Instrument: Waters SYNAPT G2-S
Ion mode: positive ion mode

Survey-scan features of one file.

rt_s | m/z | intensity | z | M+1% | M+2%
681 | 673.225 | 5.7e2 | - | - | -
681 | 681.285 | 5.4e2 | - | - | -
682 | 846.305 | 1.7e3 | 1 | 41 | -
682 | 362.368 | 8.5e2 | - | - | -
682 | 325.112 | 4.8e2 | - | - | -
683 | 829.279 | 1.2e3 | 1 | 56 | 13
683 | 240.231 | 5.4e2 | - | - | -
685 | 487.156 | 6.0e2 | 1 | 31 | -
687 | 760.211 | 1.3e3 | - | - | -
687 | 687.204 | 6.5e2 | - | - | -
687 | 136.061 | 5.0e2 | - | - | -
690 | 458.470 | 1.7e3 | - | - | -
690 | 761.219 | 8.2e2 | - | - | -
690 | 298.187 | 6.7e2 | - | - | -
690 | 253.154 | 6.4e2 | - | - | -
690 | 381.147 | 6.2e2 | - | - | -
692 | 471.216 | 2.7e3 | 1 | 22 | -
692 | 239.114 | 4.9e2 | - | - | -
693 | 305.303 | 2.7e3 | - | - | -
695 | 317.150 | 1.5e3 | 1 | 19 | -
695 | 762.906 | 6.6e2 | 2 | 140 | -
695 | 569.210 | 6.4e2 | - | - | -
695 | 515.536 | 5.6e2 | - | - | -
696 | 170.081 | 6.3e2 | - | - | -
697 | 236.149 | 1.7e3 | - | - | -
697 | 458.471 | 1.6e3 | - | - | -
698 | 468.075 | 1.2e3 | 1 | 23 | -
699 | 156.065 | 6.5e2 | - | - | -
700 | 299.149 | 2.6e3 | - | - | -
701 | 138.055 | 6.0e2 | - | - | -
704 | 341.002 | 8.6e2 | - | - | -
704 | 487.168 | 5.3e2 | 3 | 70 | -
705 | 628.198 | 8.6e2 | - | - | -
705 | 206.044 | 5.9e2 | - | - | -
706 | 667.226 | 1.5e3 | 1 | 26 | -
706 | 284.330 | 1.0e3 | - | - | -
706 | 649.215 | 9.6e2 | 1 | 21 | -
706 | 413.212 | 9.1e2 | - | - | -
706 | 163.108 | 6.1e2 | - | - | -
707 | 325.160 | 1.6e3 | 1 | 17 | -
707 | 487.158 | 1.4e3 | 1 | 20 | 15
707 | 616.266 | 6.3e2 | 2 | 101 | -
707 | 240.232 | 5.7e2 | - | - | -
707 | 325.112 | 5.2e2 | - | - | -
707 | 611.183 | 5.2e2 | - | - | -
708 | 268.299 | 7.4e2 | - | - | -
710 | 126.055 | 1.5e3 | - | - | -
712 | 671.800 | 6.6e2 | 2 | 42 | -
712 | 459.474 | 5.8e2 | - | - | -
715 | 313.139 | 9.8e2 | - | - | -
715 | 647.827 | 7.1e2 | 2 | 48 | -
716 | 288.228 | 1.6e3 | - | - | -
716 | 401.119 | 7.4e2 | - | - | -
716 | 229.154 | 5.2e2 | - | - | -
719 | 835.237 | 6.0e2 | - | - | -
720 | 793.372 | 8.1e2 | 2 | 95 | -
721 | 227.110 | 7.8e2 | - | - | -
722 | 283.128 | 1.1e3 | 1 | 30 | -
724 | 315.083 | 1.0e3 | - | - | -
724 | 217.046 | 8.8e2 | - | - | -
724 | 217.062 | 4.8e2 | - | - | -
725 | 401.122 | 7.7e2 | - | - | -
725 | 235.055 | 6.4e2 | - | - | -
726 | 495.100 | 1.7e3 | 1 | 15 | -
726 | 832.240 | 1.2e3 | - | - | -
726 | 811.267 | 5.0e2 | 1 | 34 | -
728 | 279.063 | 5.6e2 | - | - | -
729 | 261.052 | 1.1e3 | - | - | -
729 | 155.045 | 8.2e2 | - | - | -
729 | 353.089 | 5.0e2 | - | - | -
731 | 487.158 | 6.3e2 | - | - | -
731 | 801.370 | 6.1e2 | - | - | -
732 | 433.978 | 5.9e2 | - | - | -
733 | 687.198 | 5.5e2 | - | - | -
736 | 654.798 | 7.5e2 | - | - | -
738 | 299.110 | 1.2e3 | - | - | -
739 | 115.259 | 9.3e2 | - | - | -
739 | 115.777 | 8.1e2 | - | - | -
741 | 182.662 | 1.1e3 | - | - | -
741 | 115.355 | 8.9e2 | - | - | -
741 | 115.864 | 8.3e2 | - | - | -
741 | 115.784 | 6.0e2 | - | - | -
741 | 117.888 | 4.8e2 | - | - | -
742 | 115.256 | 1.2e3 | - | - | -
742 | 115.301 | 1.1e3 | - | - | -
742 | 115.483 | 1.1e3 | - | - | -
742 | 115.309 | 1.1e3 | - | - | -
742 | 115.463 | 1.0e3 | - | - | -
742 | 115.430 | 9.5e2 | - | - | -
742 | 115.923 | 8.4e2 | - | - | -
742 | 115.875 | 8.3e2 | - | - | -
742 | 115.414 | 8.1e2 | - | - | -
742 | 182.107 | 7.9e2 | - | - | -
742 | 115.451 | 7.3e2 | - | - | -
742 | 182.051 | 6.4e2 | - | - | -
742 | 182.313 | 6.1e2 | - | - | -
744 | 182.136 | 1.8e3 | - | - | -
744 | 115.403 | 1.5e3 | - | - | -
744 | 182.239 | 7.4e2 | - | - | -
744 | 115.527 | 7.3e2 | - | - | -
744 | 182.809 | 6.6e2 | - | - | -
744 | 115.206 | 6.1e2 | - | - | -
744 | 117.962 | 5.1e2 | - | - | -
744 | 182.668 | 4.8e2 | - | - | -
745 | 115.358 | 1.6e3 | - | - | -
745 | 115.313 | 1.6e3 | - | - | -
745 | 182.226 | 1.2e3 | - | - | -
745 | 115.382 | 9.6e2 | - | - | -
745 | 182.027 | 9.4e2 | - | - | -
745 | 115.270 | 9.2e2 | - | - | -
745 | 182.256 | 8.7e2 | - | - | -
745 | 182.720 | 8.3e2 | - | - | -
745 | 182.065 | 8.3e2 | - | - | -
745 | 182.294 | 7.0e2 | - | - | -
745 | 182.271 | 6.8e2 | - | - | -
745 | 182.912 | 6.5e2 | - | - | -
745 | 115.536 | 6.3e2 | - | - | -
745 | 115.160 | 5.0e2 | - | - | -
745 | 117.953 | 4.9e2 | - | - | -
745 | 117.862 | 4.9e2 | - | - | -
746 | 487.212 | 2.1e3 | 1 | 24 | -
746 | 115.295 | 1.6e3 | - | - | -
746 | 115.340 | 1.6e3 | - | - | -
746 | 115.794 | 1.4e3 | - | - | -
746 | 115.368 | 1.4e3 | - | - | -
746 | 115.396 | 1.3e3 | - | - | -
746 | 115.263 | 1.3e3 | - | - | -
746 | 182.822 | 1.2e3 | - | - | -
746 | 182.076 | 1.1e3 | - | - | -
746 | 115.418 | 9.9e2 | - | - | -
746 | 115.434 | 9.5e2 | - | - | -
746 | 115.842 | 9.4e2 | - | - | -
746 | 115.426 | 9.2e2 | - | - | -
746 | 115.951 | 9.2e2 | - | - | -
746 | 182.140 | 8.2e2 | - | - | -
746 | 182.301 | 8.0e2 | - | - | -
746 | 182.280 | 7.6e2 | - | - | -
746 | 182.091 | 7.6e2 | - | - | -
746 | 182.870 | 7.5e2 | - | - | -
746 | 182.902 | 7.2e2 | - | - | -
746 | 116.320 | 7.1e2 | - | - | -
746 | 182.632 | 6.8e2 | - | - | -
746 | 115.914 | 6.6e2 | - | - | -
746 | 115.686 | 6.3e2 | - | - | -
746 | 115.238 | 6.3e2 | - | - | -
746 | 117.948 | 5.6e2 | - | - | -
746 | 117.883 | 4.8e2 | - | - | -
747 | 182.896 | 1.3e3 | - | - | -
747 | 115.235 | 1.3e3 | - | - | -
747 | 115.373 | 1.3e3 | - | - | -
747 | 115.280 | 1.0e3 | - | - | -
747 | 115.456 | 9.9e2 | - | - | -
747 | 115.622 | 9.8e2 | - | - | -
747 | 182.213 | 9.5e2 | - | - | -
747 | 115.353 | 9.3e2 | - | - | -
747 | 115.478 | 9.3e2 | - | - | -
747 | 182.578 | 8.6e2 | - | - | -
747 | 182.202 | 7.7e2 | - | - | -
747 | 118.544 | 6.7e2 | - | - | -
747 | 182.986 | 6.1e2 | - | - | -
747 | 115.153 | 5.8e2 | - | - | -
747 | 182.045 | 5.8e2 | - | - | -
747 | 116.806 | 5.6e2 | - | - | -
747 | 117.851 | 5.4e2 | - | - | -
747 | 115.991 | 5.3e2 | - | - | -
748 | 115.305 | 1.7e3 | - | - | -
748 | 115.781 | 1.7e3 | - | - | -
748 | 115.767 | 1.6e3 | - | - | -
748 | 182.265 | 1.6e3 | 3 | 31 | -
748 | 115.387 | 1.4e3 | - | - | -
748 | 115.824 | 1.4e3 | - | - | -
748 | 115.291 | 1.3e3 | - | - | -
748 | 115.897 | 1.3e3 | - | - | -
748 | 115.364 | 1.3e3 | - | - | -
748 | 115.377 | 1.1e3 | - | - | -
748 | 115.323 | 1.0e3 | - | - | -
748 | 115.930 | 9.7e2 | - | - | -
748 | 115.447 | 9.7e2 | - | - | -
748 | 182.246 | 8.5e2 | - | - | -
748 | 182.176 | 8.2e2 | - | - | -
748 | 115.441 | 8.1e2 | - | - | -
748 | 115.246 | 8.1e2 | - | - | -
748 | 182.183 | 7.5e2 | - | - | -
748 | 182.208 | 7.5e2 | - | - | -
748 | 115.999 | 7.1e2 | - | - | -
748 | 115.197 | 6.6e2 | - | - | -
748 | 117.968 | 6.0e2 | - | - | -
748 | 118.003 | 5.4e2 | - | - | -
748 | 115.176 | 5.4e2 | - | - | -
749 | 115.330 | 1.4e3 | - | - | -
749 | 115.867 | 1.2e3 | - | - | -
749 | 115.718 | 1.1e3 | - | - | -
749 | 182.196 | 1.1e3 | - | - | -
749 | 115.854 | 1.0e3 | - | - | -
749 | 182.797 | 1.0e3 | - | - | -
749 | 115.835 | 9.8e2 | - | - | -
749 | 115.492 | 9.5e2 | - | - | -
749 | 182.645 | 9.3e2 | - | - | -
749 | 115.631 | 9.3e2 | - | - | -
749 | 115.410 | 9.0e2 | - | - | -
